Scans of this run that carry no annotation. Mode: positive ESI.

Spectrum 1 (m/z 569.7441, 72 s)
458.6949	100
263.1498	62
459.1879	53
467.6952	39
459.6917	25
110.0606	22
245.1309	15
252.0151	15
218.1016	14
438.2028	14
176.1032	14
351.2669	13
301.1339	12
322.1534	12
439.2242	12
398.0150	12
468.7024	11
248.1135	11
405.1909	10
187.0915	10
202.9389	10
205.0999	10
253.0852	10
468.1974	9
367.1538	8
471.0108	8
158.0834	7
426.2244	7
272.8676	6
207.0828	5
458.5017	3
250.0721	2
550.4958	2

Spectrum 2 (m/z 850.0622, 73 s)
807.9988	100
205.1060	33
247.1215	25
543.9656	24
243.0630	18
246.9159	16
227.0794	16
486.1580	16
810.0098	16
447.1484	14
696.0000	13
593.6279	13
210.0549	13
627.9724	13
615.1971	12
677.0291	12
655.9807	11
675.9666	11
490.1426	11
843.0330	11
249.0606	10
643.9913	10
809.0306	10
677.9772	9
704.6985	9
579.7172	8
651.2151	8
409.1866	7
621.0225	7
665.0636	7
689.1896	7
643.4102	5
788.9115	4

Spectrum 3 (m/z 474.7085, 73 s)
458.6869	100
459.1904	69
263.1499	52
438.2054	45
379.1695	44
246.1209	35
439.2052	23
284.1134	22
177.1050	21
176.0945	20
188.0760	18
204.0951	18
421.1740	18
186.0842	17
350.1562	17
182.0795	16
352.1651	16
187.0982	15
209.1175	14
100.0787	13
190.1122	13
302.1179	13
174.0716	12
178.1115	12
353.1497	12
331.1207	12
201.0955	12
281.1398	12
354.1709	12
409.9583	12
459.6806	11
164.0674	11
203.1125	11
228.1109	11
217.0997	11
218.0937	11

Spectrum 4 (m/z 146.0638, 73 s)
146.0620	100
118.0650	39
128.9507	20
130.0485	15

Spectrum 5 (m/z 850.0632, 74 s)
808.0027	100
809.0208	49
227.0785	38
560.1723	28
228.0881	27
808.9774	26
423.0202	24
656.0283	24
456.0470	22
175.9906	21
471.9577	21
675.9749	20
694.0012	18
249.0559	17
205.0967	16
268.9279	16
410.9182	16
703.2791	15
226.9970	14
246.1202	13
807.6040	13
297.9317	13
564.9797	12
238.9449	12
807.8672	12
236.9627	12
582.0454	12
695.9879	12
212.9080	11
312.9551	11
760.8849	10
380.9352	9
636.9744	9
644.5529	8
412.9124	8
788.0059	6

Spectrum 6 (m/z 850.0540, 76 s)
808.0028	100
850.0475	21
452.9355	12
340.9124	12
624.9401	11
842.6878	10
533.0773	10
644.0148	10
411.9482	9
339.9535	9
583.2465	9
236.9714	8
298.9531	8
679.9969	8
808.0970	8
675.9648	7
816.0093	7
471.9525	6
809.0341	6
436.9493	5
809.9850	5
618.7567	4
543.9802	4
583.9786	3
807.0391	3
651.6862	2

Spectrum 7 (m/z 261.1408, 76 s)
132.1001	100
244.1155	69
159.9711	53
241.8846	39

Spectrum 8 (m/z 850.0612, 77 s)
808.0018	100
227.0771	38
224.8864	30
809.0075	29
635.9470	27
563.9501	20
675.9799	19
577.5063	19
263.1550	18
400.8782	17
590.1001	17
694.0184	17
299.9318	16
375.0579	14
402.9019	14
236.9559	13
810.0064	13
292.9211	13
535.6654	12
757.3351	12
741.9251	11
637.6038	11
696.0302	11
227.9287	10
309.9743	10
459.1285	10
707.0676	9
730.8003	9
610.5455	9
828.8931	9
705.2360	9
705.1671	8
489.9744	8
707.1976	8
432.9318	7
582.2704	7

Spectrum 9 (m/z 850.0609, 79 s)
807.9932	100
809.0065	27
675.9712	18
563.9754	17
655.9576	17
626.1254	17
247.0001	16
255.1238	16
256.9817	15
507.6186	12
621.9671	12
228.0936	12
644.0223	11
810.0123	11
228.1234	11
227.9211	11
481.0011	11
503.9398	10
530.7040	10
317.9336	10
305.9991	8
784.7563	7
486.1442	7
583.2615	7
522.8945	6
697.5674	5

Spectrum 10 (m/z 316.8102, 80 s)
160.0445	100
263.1454	91
246.1205	83
176.0931	79
221.1258	67
186.0845	62
204.0999	48
176.0741	43
229.0907	40
228.1122	40
99.0458	37
245.1337	34
114.0373	29
247.1136	29
316.8064	25
217.0732	21
264.1514	20
87.0384	19
115.0438	18
302.1224	18
272.1353	17
86.0612	16
146.0785	16
86.0337	15
97.0231	15
299.1438	15
158.0800	14
99.0647	14
178.1035	14
288.1356	14
161.0523	14
315.1538	14
166.0809	13
177.0987	13
97.9920	12
203.0976	12

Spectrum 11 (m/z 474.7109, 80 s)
458.6887	100
176.0930	52
459.1897	46
263.1461	35
438.2103	27
186.0883	19
246.1187	18
421.1838	16
379.1761	15
158.0821	12
352.1532	12
221.1279	12
439.2115	10
459.6936	10
316.1364	9
320.1396	8
407.1851	8
245.1297	8
379.6757	7
290.1244	7
228.1114	6
229.0984	5
217.0638	5
203.1182	5
353.1628	5
264.1539	4
396.1837	4
380.1649	4
204.0958	4
200.0900	4
286.1220	4
459.1281	4
330.1371	4
397.1972	4
433.1804	4
180.0803	4

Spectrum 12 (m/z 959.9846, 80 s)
959.9833	100
407.1990	37
582.2753	36
503.1073	31
233.1502	29
758.3214	28
346.8853	19
864.6953	14
696.5946	13
957.9547	13
438.2088	12
579.9467	11
774.5315	10
600.2254	6
566.2953	6
412.3867	4

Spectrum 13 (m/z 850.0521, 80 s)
808.0117	100
337.9598	24
563.9532	23
247.9316	21
808.9900	19
411.9582	18
299.9271	17
132.9957	15
356.0224	13
245.9388	13
785.8412	11
543.9539	11
231.0989	10
164.9561	10
496.0819	10
552.0126	9
329.9685	9
661.9260	8
502.2278	8
622.0391	7
707.0850	6
746.9877	6
655.9788	5
832.3701	5
802.0630	4

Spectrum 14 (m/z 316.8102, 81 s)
160.0427	100
263.1460	67
176.0936	66
186.0879	40
246.1216	36
114.0378	27
204.0962	25
221.1274	19
161.0470	19
99.0456	13
98.0616	13
229.0938	12
245.1321	11
142.0326	9
228.1073	9
316.8055	8
261.1162	7
179.1036	7
115.0419	6
110.0617	6
222.1302	5
299.1291	5
147.0626	5
159.0851	5
189.0661	5
218.0650	5
177.1062	5
85.0329	5
116.0384	5
162.0517	5
313.1411	5
271.1271	4
83.0388	4
227.0181	4
134.9888	4
101.0250	4

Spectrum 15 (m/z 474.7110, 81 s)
458.6904	100
263.1482	72
176.0924	62
459.1916	58
438.2062	29
459.6895	24
246.1190	22
379.1792	18
379.6719	14
302.1266	14
264.1528	13
221.1221	12
245.1368	12
186.0885	11
320.1314	11
421.1767	11
321.1327	9
204.0985	9
218.0965	8
86.0598	8
334.1549	8
98.0603	7
179.1029	7
390.1504	7
160.0422	7
158.0815	7
177.0990	7
187.0695	6
229.0952	6
228.1122	6
290.1154	6
203.1159	6
135.0824	6
212.0987	5
352.1628	5
474.7070	5

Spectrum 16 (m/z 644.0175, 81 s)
644.0101	100
346.0668	17
140.0851	17
228.1026	17
312.1576	13
467.7049	13
477.1690	13
348.9196	13
350.6979	12
263.1539	12
269.9676	11
474.3024	11
494.1738	11
510.4758	11
565.2501	11
283.0096	10
583.2857	10
428.1026	9
374.1026	3
520.6346	2

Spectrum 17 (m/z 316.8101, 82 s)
160.0453	100
176.0925	98
114.0370	56
263.1468	40
221.1247	37
158.0791	35
204.1018	31
128.0576	31
286.1149	24
162.0396	23
310.8110	21
315.1135	20
98.0583	20
115.0455	20
202.0334	16
86.0783	15
140.0738	15
203.1074	14
223.1381	14
280.1622	14
299.1275	14
161.0435	13
238.1129	13
316.8091	13
101.0239	13
260.0308	13
86.0650	12
229.1031	12
264.1492	12
246.1269	12
102.0566	12
117.0569	12
302.1246	11
219.0624	11
245.1331	9
220.7530	9

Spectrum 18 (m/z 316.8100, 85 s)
160.0422	100
176.0920	96
263.1468	53
246.1208	47
177.0949	47
316.8073	43
221.1248	33
300.1346	31
204.1022	28
115.0299	22
264.1592	21
114.0539	20
125.0255	19
122.0626	19
144.0705	19
154.0007	18
99.0437	18
110.0565	18
152.0322	17
299.1206	17
231.0293	17
149.0585	15
245.1403	15
98.0259	15
187.0997	15
286.1152	15
308.6636	15
113.0571	14
81.0366	14
230.9961	14
308.1530	13
205.1160	13
300.0642	12
179.1063	12
86.0566	12
220.0348	11

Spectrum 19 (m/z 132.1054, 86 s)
132.1039	100
86.0964	92
113.9663	28
85.0730	16
100.0320	14
115.0437	11
87.0993	9

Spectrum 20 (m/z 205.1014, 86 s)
188.0710	100
189.0774	40
153.0903	31
146.0593	19
135.9676	17
201.9835	17
135.0823	15
176.0895	15
181.9447	15
128.1395	14
177.0148	14
132.0838	3
189.2415	3

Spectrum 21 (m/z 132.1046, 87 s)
132.1033	100
86.0987	52
100.9419	6
113.9689	6
114.9559	5
114.9671	4
95.0610	1

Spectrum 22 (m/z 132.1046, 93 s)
132.1033	100
86.0991	36
113.9686	20

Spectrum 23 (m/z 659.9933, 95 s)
659.9933	100
472.0880	42
480.7978	33
588.9505	32
614.7077	32
480.8777	26
286.1263	24
555.9102	20
626.8624	19
472.2413	10
614.7538	5

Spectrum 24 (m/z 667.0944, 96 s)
622.0200	100
623.0333	18
558.0189	16
475.9825	12
176.0628	10
393.9661	10
383.1346	9
540.0332	9
316.9632	8
542.0236	8
540.0521	8
473.7486	8
477.9883	8
621.7019	8
353.9585	7
565.0045	6
270.8941	5
480.9471	5
264.8890	5
464.6622	5
506.8459	5
544.9361	5
622.9647	4
539.9926	4
594.1232	3

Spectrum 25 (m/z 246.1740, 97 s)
246.1734	100
211.1248	26
86.0303	22
226.9329	20
188.0065	17
186.0800	16
85.0283	14

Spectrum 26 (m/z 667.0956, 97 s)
622.0225	100
539.9944	22
319.6740	20
623.0193	18
204.9798	18
289.9436	13
478.0232	13
158.0789	12
311.9590	12
520.5710	12
332.9347	12
247.9305	10
568.8438	10
248.9148	9
290.9261	9
433.9782	9
363.9793	9
395.9572	9
625.9915	9
626.1503	9
256.9620	8
475.9908	8
287.9325	8
610.8035	8
634.8385	8
558.0327	7
241.9409	7
557.9905	7
466.0599	5
217.1196	4
249.0739	4

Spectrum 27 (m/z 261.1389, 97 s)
158.9664	100
202.0544	86
207.1024	78
220.8180	23

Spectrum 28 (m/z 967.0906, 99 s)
922.0151	100
361.9959	26
238.1082	23
240.9747	22
541.7880	22
224.0211	21
631.9160	21
821.6461	21
923.0438	20
527.0165	20
271.9792	18
489.7443	18
566.8356	17
922.9602	16
517.1143	16
807.9791	16
235.9673	15
269.9435	15
878.1530	15
315.0270	14
826.4751	14
188.9928	14
215.1310	14
755.0540	14
629.0103	12
285.9030	11
790.0228	10
909.7879	9
677.9679	7
736.0253	6
923.1666	5

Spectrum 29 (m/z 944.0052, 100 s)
778.8190	100
786.8167	76
83.0244	70
323.1505	68
341.2311	64
876.6608	57
556.6675	56
262.8697	53
519.7836	45
767.9960	43
622.0145	40
622.0485	34
770.8947	33
610.7148	30
600.2938	24
581.1564	18
242.8947	16
623.8389	11

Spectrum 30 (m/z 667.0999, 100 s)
622.0283	100
623.0201	17
434.0911	14
267.9368	12
558.0219	11
373.9918	11
206.9757	10
435.9742	9
414.9857	9
291.9343	8
539.9994	8
261.0514	8
245.9377	7
299.0075	7
196.9457	7
417.1602	7
551.0560	6
227.9268	6
475.9776	6
373.0356	6
363.0186	5
490.8703	5
622.3383	5
469.0014	5
625.0422	4
330.9654	4
411.9819	4
425.9650	4
588.0742	3
620.5405	2

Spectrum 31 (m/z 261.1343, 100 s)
240.5408	100
232.9409	84
252.9330	18

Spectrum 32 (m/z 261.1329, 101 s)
207.1340	100
229.0389	72
155.3118	34

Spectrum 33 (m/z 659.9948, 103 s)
530.1841	100
175.1109	92
293.9275	89
411.8654	86
586.8258	61
337.9695	57
562.0043	57
272.8569	49
448.7013	43
381.9473	41
499.0082	37
562.0697	37
641.8901	37
564.1556	16
486.0855	9

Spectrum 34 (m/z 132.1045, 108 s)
132.1026	100
86.0969	31
113.9671	9
107.0182	8
123.0737	6
101.9587	6

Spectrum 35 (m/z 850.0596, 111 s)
808.0039	100
543.9670	24
809.0053	22
675.9836	12
263.1485	12
248.9247	10
621.9875	10
699.9848	10
523.9337	10
362.8723	9
421.9921	9
504.4833	9
319.9350	8
425.1840	8
265.1100	8
408.9871	8
528.3678	8
219.1115	8
649.4017	8
782.1247	8
225.1122	7
745.3333	7
702.8545	6
708.8860	6
564.9633	6
614.2954	5
628.9666	5
236.9590	5
488.0344	3
825.1634	3
809.9953	2

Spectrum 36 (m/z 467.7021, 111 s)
459.6963	100
458.6882	92
176.0906	77
160.0453	65
203.1121	45
436.9828	44
345.2932	40
362.1362	38
462.0385	37
285.9300	35
401.7718	35
379.1755	34
160.0280	31
246.1172	31
460.1857	31
211.0870	30
407.1973	30
263.1564	27
217.0609	24
176.0714	19
438.2149	15
325.8841	14
244.0923	8
375.1856	5

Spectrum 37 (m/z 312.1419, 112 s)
176.0914	100
160.0447	94
263.1447	51
158.0815	29
161.0490	25
302.1503	18
204.1019	17
221.1214	16
299.1293	16
114.0392	16
209.8560	14
132.0982	12
229.0906	11
104.0860	11
95.0845	11
203.1183	11
220.0428	10
292.1037	10
97.0674	10
105.0297	9
122.0456	9
86.0626	9
218.1006	9
261.1160	9
246.1226	8
260.1120	8
99.0455	8
266.0722	7
306.0544	7
143.0629	7
296.0463	7
303.1454	6

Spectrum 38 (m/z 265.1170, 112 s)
122.0722	100
144.0461	43
145.0546	30
174.9028	24
136.9890	21
178.0342	21
219.1503	14
227.0656	5

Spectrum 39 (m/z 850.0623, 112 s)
808.0077	100
850.0580	17
675.9979	14
472.9701	12
451.9508	11
809.0109	10
193.0885	8
228.9062	8
777.0660	8
348.9678	7
715.5768	7
592.0240	7
655.9501	7
319.9367	7
230.0831	6
640.2368	6
657.9504	5
213.0684	5
394.8554	5
693.9651	5
702.9587	5
454.9290	5
583.9745	5
528.9410	5
693.8701	5
629.0232	5
263.1470	4
452.9456	4
689.7056	4
697.6345	3
476.7097	3
808.1760	3
732.5837	2

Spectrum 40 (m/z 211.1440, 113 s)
211.1438	100
182.9848	32
107.0055	24
99.0471	21
138.1302	16

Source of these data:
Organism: Homo sapiens
Instrument: maXis
Preparation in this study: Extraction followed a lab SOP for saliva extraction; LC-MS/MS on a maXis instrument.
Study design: Cultures of human cells and their media were analysed by LC-MS on a maXis instrument.
Material: cell culture
Method: maXis
Study: Human cell cultures
Keywords: cell cultures, media
